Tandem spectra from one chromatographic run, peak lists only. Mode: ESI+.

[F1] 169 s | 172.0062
172.007; 999
150.017; 121
153.998; 102
84.962; 79
129.053; 53
109.960; 44
99.043; 40
111.981; 39
129.999; 37
148.019; 37
149.944; 37
131.998; 28

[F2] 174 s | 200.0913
154.088; 999
114.970; 163
200.088; 146
178.133; 118
155.089; 115
188.016; 101
178.112; 76
126.078; 70
176.997; 65
171.084; 59
183.977; 59
176.972; 53
153.097; 51
175.978; 48

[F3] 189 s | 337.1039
337.104; 999
148.075; 270
203.049; 120
160.076; 100
295.122; 95
84.042; 77
251.047; 75
147.065; 68
195.130; 68
326.118; 68
172.075; 66
84.077; 61
136.074; 61
134.061; 59

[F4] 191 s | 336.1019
336.099; 999
189.034; 487
174.078; 335
190.035; 333
203.046; 229
216.048; 179
148.077; 133
147.061; 119
86.094; 110
100.021; 98
143.033; 83
146.061; 79
334.091; 77
130.048; 75

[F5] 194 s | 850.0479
808.000; 999
850.048; 436
808.997; 173
655.986; 111
431.937; 86
695.985; 86
360.135; 82
254.957; 72
356.152; 71
185.953; 67
742.445; 64
319.935; 62
757.815; 61
299.926; 57

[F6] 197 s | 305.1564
305.158; 999
210.111; 130
288.091; 123
246.104; 119
120.063; 116
269.133; 116
216.018; 109
107.070; 105
196.992; 105
223.063; 105
124.087; 101
288.220; 98
147.079; 94
196.124; 94

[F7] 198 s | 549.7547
549.754; 999
526.996; 504
182.087; 400
459.723; 328
136.077; 309
547.257; 281
450.211; 271
541.250; 262
486.124; 257
543.312; 247
133.063; 238
431.209; 200
215.272; 195
526.489; 195

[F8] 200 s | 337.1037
282.184; 999
113.074; 782
327.058; 699
292.142; 682
276.148; 649
157.081; 633
213.128; 583
322.123; 566
176.085; 549
203.049; 549
194.086; 533
146.066; 500
317.049; 500
253.878; 450

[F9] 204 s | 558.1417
558.135; 999
308.094; 547
179.048; 195
556.297; 185
130.051; 170
233.058; 167
555.314; 140
234.063; 137
483.096; 135
480.211; 130
411.087; 122
223.057; 107
162.021; 105
429.089; 105

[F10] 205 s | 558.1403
558.140; 999
125.059; 382
233.058; 355
308.094; 355
129.100; 332
162.018; 275
183.149; 258
556.637; 205
187.115; 171
262.102; 168
223.055; 164
130.056; 154
195.061; 151
136.063; 148

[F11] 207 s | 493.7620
493.762; 999
187.144; 548
344.182; 411
370.700; 401
427.243; 375
371.202; 322
413.245; 289
133.065; 279
86.097; 274
444.489; 271
129.102; 256
183.148; 177
413.759; 162
171.113; 150

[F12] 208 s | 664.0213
664.022; 999
662.336; 672
187.145; 438
129.102; 377
660.654; 377
179.036; 289
660.700; 289
661.171; 289
499.244; 272
103.054; 261
305.184; 255
368.891; 244
660.341; 222
661.822; 222

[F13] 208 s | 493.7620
427.251; 999
493.768; 688
370.699; 617
129.102; 515
187.146; 506
136.077; 382
215.134; 377
413.253; 351
84.044; 346
485.246; 338
84.080; 302
492.257; 266
491.537; 262
167.091; 244

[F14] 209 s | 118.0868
118.088; 999
108.013; 94

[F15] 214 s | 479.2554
473.255; 999
161.074; 736
86.095; 476
477.268; 472
479.262; 387
129.104; 374
113.072; 302
375.235; 272
136.074; 264
189.070; 251
416.909; 242
472.090; 234
474.257; 234
473.923; 221

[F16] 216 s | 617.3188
617.323; 999
216.101; 336
574.978; 216
243.938; 200
611.303; 200
212.134; 190
193.098; 184
129.104; 171
455.961; 165
112.088; 152
200.101; 152
564.074; 149
269.136; 146
310.168; 143

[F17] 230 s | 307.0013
211.076; 999
113.131; 932
92.046; 777
262.001; 732
97.100; 710
86.095; 688
248.292; 688
173.063; 644
139.012; 599
110.061; 577
165.163; 577
255.173; 577
130.020; 555
146.060; 533

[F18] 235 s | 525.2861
525.289; 999
523.289; 150
86.095; 104
498.990; 85
522.774; 80
516.745; 79
183.154; 76
523.223; 67
522.549; 66
507.979; 64
395.890; 62
469.228; 59
221.149; 57
376.692; 57

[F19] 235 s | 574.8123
574.807; 999
129.102; 153
86.096; 133
245.091; 131
573.304; 118
87.053; 96
284.133; 90
104.056; 89
534.311; 87
157.138; 83
172.112; 79
152.060; 78
234.145; 72
246.105; 72

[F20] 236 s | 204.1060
204.105; 999
187.084; 222
158.099; 110
100.114; 97
81.071; 76
175.097; 76
113.021; 64
169.085; 64
120.012; 56
141.079; 51
183.018; 51
86.987; 48
157.998; 36

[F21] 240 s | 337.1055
337.102; 999
240.204; 191
102.108; 182
295.234; 172
145.051; 158
204.978; 158
204.070; 153
132.104; 148
130.064; 134
169.018; 129
127.078; 120
201.105; 115
313.172; 115
314.932; 115

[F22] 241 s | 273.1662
273.165; 999
250.018; 141
266.770; 141
107.069; 134
120.084; 119
154.950; 119
189.007; 119
256.058; 119
232.941; 115
165.002; 111
237.205; 108
141.028; 104
91.056; 93
178.135; 89

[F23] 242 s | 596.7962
596.799; 999
452.759; 68
453.266; 60
287.150; 58
120.081; 55
595.283; 47
116.069; 36
593.799; 36
175.117; 33
104.056; 31
235.100; 31
454.238; 31
472.271; 30
84.045; 29

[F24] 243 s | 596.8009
596.800; 999
594.328; 142
86.097; 102
593.988; 91
235.106; 88
120.081; 85
452.740; 79
174.059; 78
520.614; 78
342.889; 69
563.912; 64
146.068; 63
566.244; 63
553.116; 61

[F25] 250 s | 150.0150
150.015; 999
87.967; 135
148.017; 135
92.016; 123
136.999; 119
122.018; 97
130.966; 97

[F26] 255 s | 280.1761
113.059; 999
263.147; 430
114.063; 219
149.027; 147
116.995; 124
205.084; 121
130.067; 109
213.052; 102
167.024; 98
264.155; 94
256.108; 87
261.812; 83
269.046; 83
146.995; 75

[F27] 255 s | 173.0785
173.077; 999
150.012; 683
132.000; 165
84.959; 155
130.023; 122
131.930; 113
148.980; 108
151.028; 108
104.009; 99

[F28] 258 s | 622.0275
622.029; 999
619.341; 168
321.132; 89
540.005; 83
620.348; 47
246.919; 46
247.931; 42
110.070; 38
413.977; 38
331.954; 33
287.944; 32
167.079; 29
469.444; 29
333.948; 29

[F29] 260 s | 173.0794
173.077; 999
150.013; 520
84.958; 119
132.002; 100
149.921; 100
158.064; 97
149.942; 93
81.069; 74
160.114; 74
155.149; 67

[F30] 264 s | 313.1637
313.165; 999
183.214; 162
271.285; 162
311.227; 162
247.016; 144
149.051; 140
271.873; 140
161.092; 135
266.087; 135
105.073; 130
218.025; 130
130.063; 117
186.145; 117
311.261; 117

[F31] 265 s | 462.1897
462.190; 999
177.033; 255
333.152; 200
179.049; 190
387.158; 141
162.020; 91
230.123; 62
231.048; 60
334.154; 54
144.013; 47
171.115; 47
386.980; 47
130.052; 46
233.064; 45

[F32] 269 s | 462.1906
462.186; 999
177.033; 635
333.144; 290
130.059; 248
327.201; 225
387.161; 190
390.725; 178
459.439; 178
387.076; 170
162.023; 139
195.007; 135
230.120; 135
335.138; 135
245.037; 124

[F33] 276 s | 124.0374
124.040; 999
80.050; 767

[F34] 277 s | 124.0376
124.038; 999
104.936; 266
95.062; 192
83.022; 133

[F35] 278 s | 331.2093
331.210; 999
329.195; 210
319.983; 90
270.114; 80
121.031; 72
200.071; 72
321.694; 67
193.121; 63
172.066; 59
311.188; 59
249.960; 55
149.062; 53
313.262; 53
105.031; 47

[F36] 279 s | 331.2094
331.210; 999
329.195; 208
149.059; 142
135.003; 109
203.992; 87
127.115; 81
132.086; 77
260.078; 72
301.834; 68
208.949; 66
304.120; 66
272.995; 63
215.018; 57
229.041; 57

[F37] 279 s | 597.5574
221.130; 999
249.120; 422
597.562; 402
120.080; 268
331.162; 244
129.103; 227
171.113; 206
199.104; 199
226.154; 192
86.098; 189
535.269; 179
502.271; 168
594.337; 168
217.082; 158

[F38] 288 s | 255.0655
255.064; 999
197.058; 121
199.074; 110
121.043; 80
163.077; 71
181.069; 71
185.171; 69
227.080; 67
248.887; 67
206.984; 65
228.011; 65
180.920; 63
219.051; 58
137.024; 56

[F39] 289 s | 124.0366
124.040; 999
119.001; 491
80.051; 473
80.039; 403

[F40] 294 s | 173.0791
173.079; 999
150.011; 382
164.978; 160
84.938; 146
162.064; 146
84.960; 113
164.927; 99
115.960; 85

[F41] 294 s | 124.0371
124.040; 999
113.967; 136
102.967; 124

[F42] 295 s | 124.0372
124.040; 999
79.054; 285
80.053; 231

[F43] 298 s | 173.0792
173.080; 999
150.015; 313
109.027; 144
107.014; 98
158.064; 95
162.002; 82
149.993; 78

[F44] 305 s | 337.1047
337.109; 999
325.150; 251
325.114; 138
278.908; 133
215.004; 125
253.034; 125
272.927; 125
326.158; 113
335.207; 113
215.052; 109
302.141; 109
319.124; 105
207.075; 101
244.828; 101

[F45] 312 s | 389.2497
389.253; 999
371.255; 78
387.229; 58
275.148; 55
363.146; 50
171.122; 45
275.081; 45
369.189; 45
147.064; 43
310.114; 43
362.924; 43
172.134; 41
320.122; 40
314.079; 38

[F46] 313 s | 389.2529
389.253; 999
375.218; 160
387.237; 122
120.078; 115
353.245; 108
354.246; 96
315.002; 89
167.024; 84
358.085; 79
196.095; 74
211.090; 74
174.089; 72
112.925; 65
226.096; 65

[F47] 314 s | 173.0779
173.078; 999
150.016; 413
109.104; 135
151.067; 120
112.953; 98
122.018; 98
132.002; 86
149.976; 83
164.985; 79
83.021; 71
132.933; 71
144.870; 53

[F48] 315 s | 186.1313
163.116; 999
181.127; 408
186.132; 327
164.117; 239
127.089; 140
145.102; 140
182.120; 121
172.051; 118
141.089; 95
181.098; 92
177.004; 88
146.954; 81
117.979; 77
151.936; 77

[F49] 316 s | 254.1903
254.189; 999
224.144; 184
225.148; 59
210.129; 33
209.119; 26
224.951; 21
239.165; 20
195.063; 16
157.023; 15
84.091; 14
207.057; 13
228.072; 12
220.876; 12
244.010; 12

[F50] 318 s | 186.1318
163.114; 999
186.131; 617
181.125; 447
164.114; 207
121.065; 191
169.122; 187
164.059; 138
155.058; 122
75.027; 114
145.101; 114
182.125; 114
145.056; 110
179.021; 110
113.968; 106

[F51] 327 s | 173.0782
173.078; 999
150.015; 460
149.943; 252
132.004; 245
155.107; 115
149.989; 104
131.968; 82
122.023; 78
134.896; 63
168.828; 52

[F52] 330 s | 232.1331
139.077; 999
232.132; 785
94.065; 403
179.032; 224
198.967; 189
205.061; 169
215.993; 159
140.078; 154
165.003; 134
157.017; 129
95.084; 124
98.973; 124
162.006; 124
198.075; 109

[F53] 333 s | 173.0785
173.080; 999
150.013; 528
132.004; 250
141.039; 106
154.972; 82
129.032; 80
104.011; 72
158.038; 70
131.932; 67
88.015; 64
151.014; 64
107.018; 51
143.999; 51
163.993; 51

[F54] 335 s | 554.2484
554.247; 999
536.231; 231
500.212; 139
511.303; 97
519.226; 74
376.231; 69
502.262; 69
539.293; 69
523.289; 64
475.093; 63
282.035; 61
506.302; 58
551.327; 58
496.709; 56

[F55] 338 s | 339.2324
339.230; 999
257.158; 843
337.106; 609
195.123; 249
197.129; 224
171.121; 205
247.131; 190
221.135; 185
322.225; 166
225.147; 161
281.028; 161
210.138; 156
239.146; 151
223.127; 146

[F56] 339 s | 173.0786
173.079; 999
150.013; 432
132.002; 153
151.029; 126
128.987; 85
131.035; 79
80.994; 55
111.119; 55
148.979; 30

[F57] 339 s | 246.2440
246.246; 999
228.238; 207
225.782; 147
193.103; 115
234.124; 115
154.124; 111
216.107; 111
226.112; 111
173.989; 103
143.985; 96
170.014; 96
195.060; 96
216.071; 96
182.949; 88

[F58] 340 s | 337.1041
337.106; 999
223.054; 153
246.983; 101
235.238; 95
332.101; 95
190.018; 92
267.011; 89
160.121; 86
277.124; 86
305.150; 86
326.248; 86
292.056; 83
317.048; 83
193.128; 81

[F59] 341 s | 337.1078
337.106; 999
173.096; 213
335.222; 180
320.230; 147
291.147; 135
319.234; 135
282.041; 115
283.882; 115
335.163; 115
149.015; 106
151.111; 106
276.079; 106
296.955; 106
311.974; 106

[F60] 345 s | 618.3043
308.090; 999
311.215; 337
293.212; 335
211.131; 267
173.115; 240
139.111; 202
540.002; 148
155.107; 123
245.062; 121
618.310; 114
351.964; 106
247.933; 104
521.272; 104
179.050; 91

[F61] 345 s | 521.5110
507.494; 999
79.057; 197
498.990; 192
291.226; 174
230.938; 170
504.277; 165
428.306; 156
484.244; 156
163.110; 151
259.927; 151
444.179; 147
95.011; 142
341.304; 137
483.230; 137

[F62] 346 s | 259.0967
149.061; 999
259.096; 722
121.067; 479
150.062; 392
165.055; 355
213.092; 268
119.053; 223
137.058; 206
94.941; 161
81.075; 153
226.066; 136
240.893; 132
135.114; 116
203.991; 116

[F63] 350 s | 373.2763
355.263; 999
373.273; 906
356.265; 218
261.185; 193
213.164; 180
187.072; 177
213.145; 177
147.115; 157
157.104; 145
119.085; 141
161.134; 135
205.071; 132
307.738; 132
241.190; 112

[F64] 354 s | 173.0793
173.079; 999
150.017; 538
151.023; 135
132.007; 114
150.957; 114
116.964; 98
149.938; 98
103.080; 94
167.946; 90
85.905; 86
136.905; 65
138.153; 53

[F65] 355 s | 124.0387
124.042; 999
109.034; 440

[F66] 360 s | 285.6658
224.126; 999
260.147; 710
274.159; 492
233.132; 488
272.155; 381
242.133; 329
215.123; 308
251.143; 241
206.115; 207
183.086; 157
263.152; 147
254.151; 124
169.089; 119
197.105; 113

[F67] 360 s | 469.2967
446.279; 999
447.243; 732
465.254; 694
457.786; 518
429.231; 510
428.275; 470
355.262; 466
419.769; 361
458.288; 346
448.240; 342
419.259; 318
431.271; 308
410.258; 292
466.256; 288

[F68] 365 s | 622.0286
622.027; 999
540.009; 112
247.932; 45
477.990; 41
245.944; 38
447.231; 38
465.254; 36
373.969; 34
620.405; 34
310.991; 33
494.002; 31
331.954; 30
576.368; 29
500.207; 28

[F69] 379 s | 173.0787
173.077; 999
150.014; 430
131.925; 103
151.018; 96
167.991; 96
84.965; 86
167.953; 83
118.970; 76
149.939; 66
153.963; 60
124.993; 53

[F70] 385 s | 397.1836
397.183; 999
300.246; 123
211.146; 119
223.018; 115
177.126; 111
381.316; 111
193.083; 108
278.938; 108
153.131; 97
259.171; 97
226.109; 85
277.046; 85
178.998; 82
220.118; 82

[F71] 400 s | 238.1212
238.119; 999
234.133; 120
205.098; 92
135.081; 89
201.026; 89
183.008; 82
131.086; 79
177.119; 73
235.050; 63
221.142; 60
130.997; 51

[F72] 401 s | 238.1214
238.119; 999
177.016; 73
192.111; 67
164.997; 53
172.045; 50
160.078; 48
149.014; 46
233.043; 32
165.052; 19

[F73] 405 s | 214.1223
214.125; 999
186.126; 211
162.007; 100
149.934; 67
156.082; 67
167.098; 67
201.091; 63
141.121; 61
104.973; 50
127.119; 50
142.965; 50
143.999; 48
186.088; 48
199.101; 48

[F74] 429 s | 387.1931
387.197; 999
331.131; 553
175.015; 431
231.076; 401
176.022; 260
385.264; 220
89.044; 201
77.042; 171
318.197; 166
359.215; 166
158.983; 157
385.294; 157
332.136; 147
243.075; 142

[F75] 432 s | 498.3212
498.319; 999
437.193; 710
438.192; 404
419.255; 390
339.288; 387
340.297; 296
155.010; 259
184.073; 232
453.175; 222
265.238; 165
367.139; 165
234.894; 155
495.233; 151
365.660; 148

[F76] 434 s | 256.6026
135.079; 999
245.090; 691
236.093; 590
254.100; 507
169.054; 327
178.055; 300
133.063; 278
236.887; 173
225.027; 161
107.087; 143
254.137; 135
177.091; 124
190.069; 124
156.042; 120

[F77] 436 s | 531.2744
119.086; 999
531.274; 255
133.065; 131
263.127; 114
120.090; 75
397.201; 65
118.086; 42
135.081; 39
111.045; 37
411.181; 37
307.120; 27
264.135; 20

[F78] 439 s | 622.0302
622.028; 999
359.257; 117
478.001; 66
310.177; 64
289.945; 51
354.952; 49
540.015; 44
374.748; 39
393.967; 37
427.405; 36
460.745; 36
456.468; 34
620.313; 34
146.987; 33

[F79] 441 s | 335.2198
131.089; 999
125.030; 891
150.063; 825
193.125; 803
236.297; 782
105.076; 760
202.030; 739
169.020; 717
288.202; 695
125.097; 673
145.100; 673
274.115; 673
294.685; 652
267.061; 630

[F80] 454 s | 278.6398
184.074; 999
198.967; 544
104.108; 539
167.048; 411
112.990; 372
172.954; 372
234.135; 300
254.985; 294
154.948; 289
162.950; 272
240.091; 261
149.010; 250
118.921; 244
180.957; 222

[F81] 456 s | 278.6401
240.099; 999
198.968; 855
184.081; 824
216.981; 556
228.979; 546
104.111; 505
135.122; 381
79.060; 350
270.042; 350
180.955; 340
172.954; 330
258.988; 330
113.000; 309
227.867; 309

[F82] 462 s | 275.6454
240.100; 999
256.002; 663
180.956; 592
274.005; 507
184.073; 485
216.977; 335
198.965; 328
97.103; 293
150.040; 264
114.105; 250
267.142; 250
214.948; 243
248.096; 243
162.946; 235

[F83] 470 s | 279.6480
184.073; 999
240.102; 546
86.097; 221
124.999; 209
136.932; 186
118.920; 161
190.967; 157
181.027; 129
216.982; 111
104.106; 102
270.143; 85
241.103; 84
162.949; 81
180.958; 80

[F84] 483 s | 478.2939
478.298; 999
337.274; 437
476.266; 268
164.008; 244
460.277; 209
433.227; 185
81.069; 169
184.068; 140
104.105; 138
142.025; 135
306.287; 130
338.280; 130
337.244; 128
313.281; 104

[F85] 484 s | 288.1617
277.155; 999
184.074; 989
240.101; 728
268.146; 281
286.161; 263
125.000; 226
181.029; 183
241.103; 158
172.952; 131
216.982; 130
104.110; 116
118.922; 106
130.030; 101
276.897; 100

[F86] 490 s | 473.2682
433.235; 999
473.269; 652
313.275; 393
449.194; 280
442.745; 240
467.209; 216
308.944; 177
451.749; 146
228.980; 128
434.233; 112
192.954; 99
210.971; 97
290.936; 97
452.250; 90

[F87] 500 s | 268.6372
226.939; 999
154.946; 731
228.957; 621
213.955; 548
170.910; 536
184.074; 536
95.086; 500
244.946; 463
136.928; 414
197.090; 414
188.925; 402
228.986; 390
210.092; 378
81.072; 366

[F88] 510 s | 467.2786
313.276; 999
327.288; 670
155.010; 582
314.280; 190
449.265; 190
393.238; 161
98.987; 117
239.236; 77
296.298; 76
465.310; 72
328.285; 69
423.285; 67
95.084; 52
448.318; 52

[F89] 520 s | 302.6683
301.140; 999
184.076; 361
240.099; 342
95.086; 194
256.003; 172
181.026; 137
280.129; 137
294.148; 116
175.151; 108
246.972; 108
81.071; 102
262.126; 102
109.098; 100
87.101; 97

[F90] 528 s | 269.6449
244.264; 999
254.244; 622
228.979; 251
117.072; 217
256.161; 183
214.168; 177
81.067; 166
226.225; 160
242.193; 154
260.867; 148
199.819; 143
136.929; 131
123.112; 126
243.184; 114

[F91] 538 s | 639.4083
639.407; 999
184.074; 109
636.455; 28
553.296; 23
635.449; 11
200.106; 9
287.144; 9
619.438; 9
637.455; 9
554.306; 9
185.077; 9
515.228; 8
183.102; 7
186.090; 7

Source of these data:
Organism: Mus musculus
Mass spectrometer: Bruker impact HD (Q-TOF)
Preparation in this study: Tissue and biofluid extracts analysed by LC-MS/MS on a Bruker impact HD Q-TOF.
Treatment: saline (vehicle control)
Material: colon
Time: embryonic day 17.5
Project: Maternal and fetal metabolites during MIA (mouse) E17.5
